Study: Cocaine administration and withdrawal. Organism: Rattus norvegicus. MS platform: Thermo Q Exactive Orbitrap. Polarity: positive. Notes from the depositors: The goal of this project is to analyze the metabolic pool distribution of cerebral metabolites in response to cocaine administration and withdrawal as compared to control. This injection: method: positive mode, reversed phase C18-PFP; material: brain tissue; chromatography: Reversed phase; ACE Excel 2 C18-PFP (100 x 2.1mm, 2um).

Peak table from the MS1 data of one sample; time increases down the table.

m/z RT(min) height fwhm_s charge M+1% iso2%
541.9 4.64 3.4e4 3 - - -
533.1 4.65 5.6e4 3 - - -
546.7 4.66 2.7e4 2 - - -
101.6 4.67 4.0e4 2 - - -
550.6 4.68 5.5e4 3 - - -
705.2 4.68 4.6e4 2 - - -
577.0 4.68 4.5e4 3 1 42 -
560.9 4.68 3.4e4 2 1 48 -
569.3 4.68 2.7e4 3 - - -
550.1 4.68 2.7e4 2 - - -
586.3 4.69 4.6e4 2 - - -
578.5 4.69 3.6e4 2 1 50 -
738.5 4.69 3.0e4 4 - - -
571.7 4.69 2.8e4 3 - - -
595.1 4.70 9.9e4 3 1 37 -
594.1 4.70 6.2e4 2 - - -
200.3 4.70 4.6e4 13 - - -
587.4 4.70 4.6e4 2 - - -
582.0 4.70 3.7e4 3 1 48 -
585.7 4.71 7.4e4 3 - - -
749.4 4.71 5.1e4 2 - - -
602.8 4.71 5.1e4 3 - - -
175.0 4.71 3.9e4 12 - - -
600.5 4.71 3.1e4 2 - - -
587.9 4.71 2.6e4 4 - - -
613.0 4.72 5.4e4 3 1 62 -
513.4 4.72 4.4e4 3 - - -
599.5 4.72 4.1e4 2 - - -
598.2 4.72 3.6e4 3 - - -
511.5 4.72 3.2e4 2 - - -
592.7 4.72 3.0e4 4 - - -
612.2 4.72 7.8e4 2 - - -
608.4 4.72 6.9e4 3 1 35 -
503.2 4.72 4.3e4 2 - - -
206.8 4.72 3.9e4 3 - - -
508.8 4.72 3.1e4 2 1 38 -
521.8 4.73 5.7e4 2 - - -
525.0 4.73 5.6e4 3 - - -
771.3 4.73 5.3e4 2 1 28 -
261.2 4.73 4.5e4 3 - - -
617.0 4.73 4.3e4 1 1 37 -
270.2 4.73 4.2e4 3 - - -
618.8 4.73 3.5e4 1 - - -
316.3 4.73 3.4e4 2 - - -
513.0 4.73 2.9e4 1 - - -
523.2 4.73 2.7e4 2 - - -
607.5 4.73 2.6e4 3 - - -
629.3 4.74 8.3e4 2 1 63 -
626.1 4.74 4.9e4 2 - - -
615.8 4.74 4.6e4 3 - - -
782.2 4.74 4.6e4 3 1 30 -
535.3 4.74 4.5e4 3 1 40 26
188.0 4.74 4.5e4 5 - - -
520.2 4.74 3.5e4 4 - - -
208.2 4.74 3.5e4 4 - - -
518.1 4.74 3.1e4 3 - - -
521.1 4.74 2.9e4 4 - - -
133.1 4.74 2.7e4 10 - - -
627.9 4.74 2.6e4 4 - - -
532.3 4.74 5.5e4 2 - - -
542.4 4.74 4.6e4 3 1 50 -
643.9 4.74 4.3e4 2 - - -
638.6 4.74 4.2e4 2 - - -
640.3 4.74 3.8e4 2 - - -
648.4 4.74 3.5e4 3 - - -
260.1 4.74 3.2e4 3 - - -
793.4 4.74 2.7e4 1 - - -
554.4 4.75 4.8e4 3 1 53 -
539.6 4.75 4.4e4 4 - - -
526.3 4.75 3.4e4 3 - - -
543.9 4.75 3.3e4 3 - - -
527.7 4.75 2.9e4 4 - - -
535.9 4.75 2.8e4 3 - - -
194.1 4.75 2.6e4 5 - - -
804.1 4.75 2.6e4 4 - - -
972.1 4.76 4.1e4 3 - - -
642.2 4.76 3.6e4 3 - - -
549.8 4.76 3.5e4 3 - - -
547.6 4.76 3.0e4 4 - - -
674.6 4.76 2.8e4 3 - - -
401.4 4.77 8.3e4 2 1 22 -
379.2 4.77 6.5e4 2 1 10 -
828.6 4.77 5.8e4 2 - - -
564.5 4.77 4.5e4 3 1 43 -
565.7 4.77 4.3e4 4 1 56 -
682.7 4.77 3.6e4 2 - - -
560.6 4.77 3.5e4 3 - - -
210.1 4.77 2.9e4 3 - - -
664.9 4.77 2.7e4 4 - - -
995.8 4.77 7.6e4 2 - - -
579.1 4.77 5.3e4 3 - - -
944.3 4.77 4.9e4 2 - - -
395.1 4.77 4.0e4 3 - - -
571.6 4.77 3.5e4 4 - - -
206.3 4.77 3.2e4 3 - - -
228.2 4.79 5.4e4 3 - - -
949.4 4.79 4.8e4 3 - - -
211.0 4.79 2.8e4 6 - - -
207.0 4.79 2.7e4 4 - - -
244.2 4.80 7.6e4 2 - - -
916.4 4.80 5.8e4 2 - - -
931.6 4.80 2.6e4 3 - - -
601.0 4.80 2.6e4 2 - - -
900.2 4.82 4.1e4 3 - - -
867.7 4.83 5.6e4 3 - - -
955.7 4.83 4.3e4 2 - - -
929.0 4.83 4.0e4 4 - - -
811.9 4.83 3.7e4 3 - - -
960.2 4.83 3.3e4 6 - - -
969.2 4.84 1.0e5 5 1 53 -
984.9 4.84 1.0e5 4 - - -
996.5 4.84 9.2e4 3 - - -
978.0 4.84 8.3e4 3 1 54 -
975.4 4.84 8.2e4 4 - - -
982.7 4.84 8.1e4 4 - - -
999.7 4.84 7.9e4 4 - - -
961.9 4.84 7.8e4 3 - - -
998.0 4.84 7.4e4 4 - - -
953.9 4.84 7.3e4 3 1 93 -
898.3 4.84 6.8e4 3 - - -
890.9 4.84 5.9e4 2 - - -
959.8 4.84 5.7e4 3 - - -
951.8 4.84 1.2e5 2 - - -
989.3 4.84 1.2e5 4 - - -
980.5 4.84 1.1e5 2 - - -
932.6 4.84 1.0e5 4 - - -
948.4 4.84 1.0e5 2 - - -
902.0 4.84 9.9e4 2 - - -
877.8 4.84 9.0e4 2 - - -
895.3 4.84 9.0e4 1 - - -
875.8 4.84 7.6e4 3 - - -
923.7 4.84 7.4e4 3 - - -
957.5 4.84 7.3e4 3 - - -
917.4 4.84 6.9e4 3 - - -
942.0 4.84 6.8e4 2 1 68 -
994.9 4.84 6.6e4 3 - - -
993.1 4.84 6.4e4 3 - - -
874.3 4.84 5.8e4 3 - - -
838.0 4.84 5.8e4 6 - - -
988.1 4.84 5.7e4 2 - - -
803.9 4.84 5.5e4 4 - - -
885.4 4.84 3.3e4 4 - - -
882.5 4.85 1.3e5 2 - - -
939.0 4.85 1.1e5 2 - - -
860.1 4.85 7.4e4 2 - - -
907.6 4.85 5.7e4 4 - - -
929.9 4.85 5.6e4 5 - - -
904.6 4.85 5.0e4 3 - - -
918.7 4.86 9.8e4 2 - - -
909.3 4.86 8.4e4 2 - - -
926.1 4.86 6.2e4 6 - - -
952.1 4.86 5.4e4 6 - - -
899.5 4.86 3.7e4 4 - - -
900.2 4.86 3.5e4 3 - - -
717.5 4.86 3.2e4 2 - - -
944.9 4.86 3.0e4 5 - - -
987.4 4.87 1.1e5 2 - - -
997.3 4.87 1.0e5 4 - - -
847.6 4.87 9.5e4 4 1 34 -
803.3 4.87 8.2e4 4 - - -
878.8 4.87 7.7e4 2 - - -
868.7 4.87 7.3e4 4 - - -
971.7 4.87 4.8e4 3 - - -
912.0 4.87 4.5e4 3 - - -
219.1 4.87 3.5e4 3 - - -
828.8 4.87 3.1e4 3 - - -
94.7 4.87 2.8e4 3 - - -
871.0 4.88 8.1e4 3 - - -
934.0 4.88 7.2e4 3 - - -
932.0 4.88 5.7e4 6 - - -
920.8 4.88 5.7e4 4 - - -
911.4 4.88 4.2e4 4 - - -
760.1 4.88 3.9e4 3 - - -
887.2 4.88 3.0e4 3 - - -
702.6 4.88 2.8e4 2 - - -
725.2 4.88 2.7e4 4 - - -
815.3 4.88 2.7e4 6 - - -
818.3 4.88 2.7e4 3 - - -
165.0 4.88 9.0e4 11 - - -
935.4 4.88 8.5e4 4 - - -
206.3 4.88 5.6e4 3 - - -
924.9 4.88 4.8e4 4 - - -
880.2 4.88 3.7e4 3 - - -
908.4 4.89 6.7e4 2 - - -
914.2 4.89 6.0e4 1 - - -
894.6 4.89 5.8e4 5 - - -
888.2 4.89 4.4e4 5 - - -
844.2 4.89 3.7e4 4 - - -
952.9 4.89 3.1e4 2 - - -
940.5 4.90 7.7e4 1 - - -
981.9 4.90 5.5e4 1 - - -
915.6 4.90 4.6e4 4 - - -
172.2 4.90 3.6e4 3 - - -
827.9 4.90 3.5e4 4 - - -
861.2 4.90 3.4e4 2 - - -
147.1 4.90 2.8e4 21 - - -
194.4 4.91 3.3e4 6 - - -
800.7 4.91 3.3e4 3 - - -
973.1 4.91 3.2e4 3 - - -
778.0 4.91 3.7e4 3 - - -
352.1 4.91 2.6e4 4 - - -
946.4 4.92 5.5e4 4 - - -
923.4 4.92 4.7e4 2 - - -
183.1 4.92 4.2e4 6 - - -
852.9 4.92 3.9e4 3 - - -
329.1 4.92 3.3e4 3 - - -
345.8 4.92 2.8e4 1 - - -
390.5 4.93 4.5e4 2 1 34 -
292.4 4.93 2.8e4 3 - - -
502.4 4.93 2.7e4 3 - - -
159.2 4.93 2.6e4 4 - - -
405.5 4.94 1.1e5 3 - - -
253.1 4.94 9.8e4 3 - - -
376.9 4.94 8.0e4 2 1 34 19
263.0 4.94 7.4e4 3 - - -
408.4 4.94 6.2e4 3 1 37 -
265.0 4.94 5.9e4 3 - - -
792.5 4.94 5.6e4 2 - - -
373.9 4.94 5.6e4 2 - - -
406.6 4.94 5.1e4 2 - - -
364.9 4.94 5.1e4 2 - - -
762.4 4.94 4.7e4 3 - - -
390.0 4.94 4.1e4 4 - - -
293.3 4.94 3.9e4 4 - - -
372.9 4.94 3.4e4 2 - - -
508.3 4.94 3.3e4 2 1 24 -
410.1 4.94 3.1e4 2 - - -
270.1 4.94 4.1e4 3 - - -
864.4 4.94 3.7e4 4 - - -
276.9 4.94 3.7e4 3 - - -
415.3 4.94 3.2e4 2 1 39 -
408.9 4.94 2.9e4 2 - - -
937.1 4.95 3.6e4 2 - - -
294.3 4.95 2.8e4 5 - - -
893.0 4.96 3.6e4 2 - - -
687.8 4.96 2.9e4 2 - - -
505.6 4.97 6.7e4 3 1 32 -
945.5 4.97 4.3e4 3 - - -
475.4 4.97 3.3e4 4 - - -
511.3 4.97 2.7e4 5 - - -
268.0 4.97 3.9e4 3 - - -
500.3 4.97 3.3e4 3 - - -
113.2 4.98 3.0e4 20 - - -
179.2 4.99 1.1e5 2 - - -
473.4 5.00 1.2e5 2 1 31 -
467.5 5.00 1.0e5 2 - - -
498.1 5.00 7.2e4 2 1 40 -
187.0 5.00 6.1e4 18 - - -
343.3 5.00 3.4e4 2 - - -
936.3 5.00 3.1e4 2 - - -
250.2 5.00 2.9e4 3 - - -
503.5 5.00 2.6e4 2 - - -
246.1 5.01 5.1e4 4 - - -
309.2 5.02 4.0e4 7 - - -
326.5 5.03 1.1e5 2 - - -
384.0 5.03 6.6e4 2 - - -
264.0 5.03 4.9e4 2 - - -
215.2 5.03 4.1e4 3 - - -
232.1 5.03 3.6e4 3 - - -
258.1 5.04 5.5e4 2 - - -
241.1 5.04 4.8e4 2 - - -
223.2 5.04 4.7e4 17 - - -
219.2 5.04 3.4e4 4 - - -
283.1 5.04 3.0e4 6 - - -
259.2 5.04 2.9e4 2 - - -
484.0 5.05 4.3e4 2 - - -
489.3 5.05 2.7e4 5 - - -
195.1 5.06 1.0e5 3 - - -
446.9 5.06 4.1e4 2 - - -
563.3 5.06 3.9e4 5 1 57 -
248.1 5.06 3.7e4 2 - - -
448.0 5.06 3.7e4 4 - - -
231.2 5.06 3.4e4 2 - - -
469.4 5.06 3.0e4 3 - - -
239.3 5.07 9.2e4 2 - - -
329.4 5.07 7.0e4 4 - - -
216.3 5.07 6.5e4 2 - - -
526.4 5.07 3.4e4 3 - - -
372.3 5.07 3.2e4 4 - - -
533.4 5.07 3.1e4 4 - - -
233.2 5.07 3.1e4 16 - - -
402.2 5.07 2.9e4 3 - - -
528.3 5.07 2.8e4 2 1 46 -
373.3 5.08 4.8e4 3 - - -
563.4 5.08 4.5e4 3 1 50 -
558.2 5.08 4.2e4 2 1 31 -
389.2 5.09 1.0e5 3 1 29 -
339.2 5.09 8.0e4 2 - - -
391.1 5.09 6.1e4 3 1 41 -
299.2 5.09 5.2e4 5 - - -
95.0 5.09 4.6e4 4 - - -
357.2 5.09 4.5e4 3 - - -
325.3 5.09 3.6e4 2 - - -
284.1 5.09 1.0e5 2 1 32 -
519.8 5.09 8.8e4 3 1 23 -
525.3 5.09 5.2e4 4 - - -
267.2 5.10 5.7e4 3 - - -
166.1 5.10 3.5e4 19 - - -
400.4 5.10 3.4e4 3 1 43 -
394.3 5.10 3.0e4 5 - - -
545.5 5.11 1.0e5 1 1 28 -
454.1 5.11 4.8e4 2 1 44 20
523.2 5.11 3.6e4 3 - - -
503.2 5.11 3.2e4 6 - - -
518.9 5.11 2.8e4 6 - - -
254.2 5.11 2.7e4 9 - - -
570.1 5.12 1.0e5 4 1 31 -
347.2 5.12 8.8e4 2 1 31 -
343.0 5.12 7.2e4 2 - - -
426.4 5.12 3.9e4 4 - - -
200.9 5.12 7.2e4 19 - - -
341.3 5.12 6.5e4 4 - - -
296.1 5.12 4.5e4 2 - - -
512.0 5.12 3.5e4 2 1 41 -
612.0 5.12 3.3e4 4 - - -
412.1 5.12 3.1e4 3 - - -
283.3 5.13 1.2e5 2 - - -
279.1 5.13 6.2e4 4 - - -
417.3 5.13 3.5e4 3 - - -
301.0 5.13 2.9e4 3 - - -
229.2 5.14 1.2e5 2 - - -
198.1 5.14 1.1e5 11 - - -
251.2 5.14 5.0e4 4 - - -
277.1 5.14 4.4e4 12 - - -
245.2 5.14 4.3e4 4 - - -
230.2 5.14 3.3e4 5 - - -
556.4 5.14 2.7e4 6 - - -
282.3 5.14 2.6e4 9 - - -
244.1 5.15 8.5e4 3 - - -
621.6 5.15 5.1e4 4 - - -
243.1 5.15 5.0e4 4 - - -
278.1 5.15 4.4e4 3 - - -
288.1 5.15 3.3e4 3 - - -
265.2 5.15 8.8e4 2 - - -
225.1 5.15 7.7e4 2 - - -
428.4 5.15 5.4e4 2 - - -
259.3 5.15 4.7e4 4 - - -
257.1 5.15 3.0e4 4 - - -
231.1 5.15 3.0e4 8 - - -
275.4 5.15 2.6e4 5 - - -
354.3 5.16 1.1e5 2 1 30 19
359.3 5.16 9.1e4 3 - - -
595.4 5.16 4.6e4 2 1 53 -
236.2 5.16 3.9e4 4 - - -
344.0 5.16 3.8e4 4 - - -
382.2 5.16 3.6e4 4 - - -
327.3 5.16 3.3e4 12 - - -
237.2 5.16 2.7e4 10 - - -
383.1 5.17 7.8e4 2 - - -
647.4 5.17 5.2e4 3 1 50 -
345.3 5.17 4.7e4 2 - - -
575.3 5.17 3.9e4 2 1 49 -
669.2 5.17 3.8e4 2 - - -
377.2 5.17 3.7e4 2 - - -
213.1 5.17 3.4e4 11 - - -
344.2 5.17 3.3e4 6 - - -
598.2 5.17 3.1e4 5 - - -
323.3 5.17 1.1e5 2 - - -
574.1 5.17 4.5e4 2 - - -
240.1 5.17 2.7e4 4 - - -
466.3 5.18 4.2e4 2 - - -
343.1 5.18 3.9e4 3 - - -
235.2 5.19 1.0e5 2 - - -
297.2 5.19 1.0e5 2 1 29 -
650.6 5.19 7.5e4 2 1 33 -
88.2 5.19 3.5e4 21 - - -
376.1 5.19 3.3e4 4 - - -
414.9 5.19 2.9e4 1 - - -
105.0 5.19 7.1e4 20 - - -
617.6 5.19 3.9e4 3 - - -
679.6 5.19 3.0e4 3 1 48 -
275.1 5.19 2.8e4 9 - - -
674.4 5.19 2.6e4 2 - - -
642.2 5.20 7.9e4 3 1 48 19
456.4 5.20 3.9e4 2 - - -
191.2 5.21 4.6e4 17 - - -
249.2 5.21 3.0e4 10 - - -
457.5 5.21 2.9e4 3 1 41 -
281.2 5.22 6.5e4 2 - - -
298.1 5.22 4.7e4 4 - - -
303.2 5.22 3.3e4 5 - - -
623.4 5.22 2.8e4 2 - - -
282.1 5.22 2.8e4 3 - - -
365.2 5.22 3.6e4 3 - - -
256.2 5.22 3.0e4 17 - - -
604.1 5.22 2.7e4 9 - - -
360.1 5.23 5.3e4 2 - - -
590.4 5.23 4.4e4 4 - - -
423.2 5.23 3.8e4 4 1 41 -
194.2 5.23 3.2e4 18 - - -
314.1 5.24 7.6e4 3 - - -
104.3 5.24 5.0e4 10 - - -
846.4 5.24 4.9e4 2 1 62 -
737.6 5.24 3.5e4 3 1 45 -
276.1 5.24 3.4e4 12 - - -
319.2 5.24 3.3e4 3 - - -
270.2 5.24 3.2e4 3 - - -
221.2 5.24 2.6e4 27 - - -
193.1 5.24 2.6e4 13 - - -
262.1 5.24 1.1e5 2 - - -
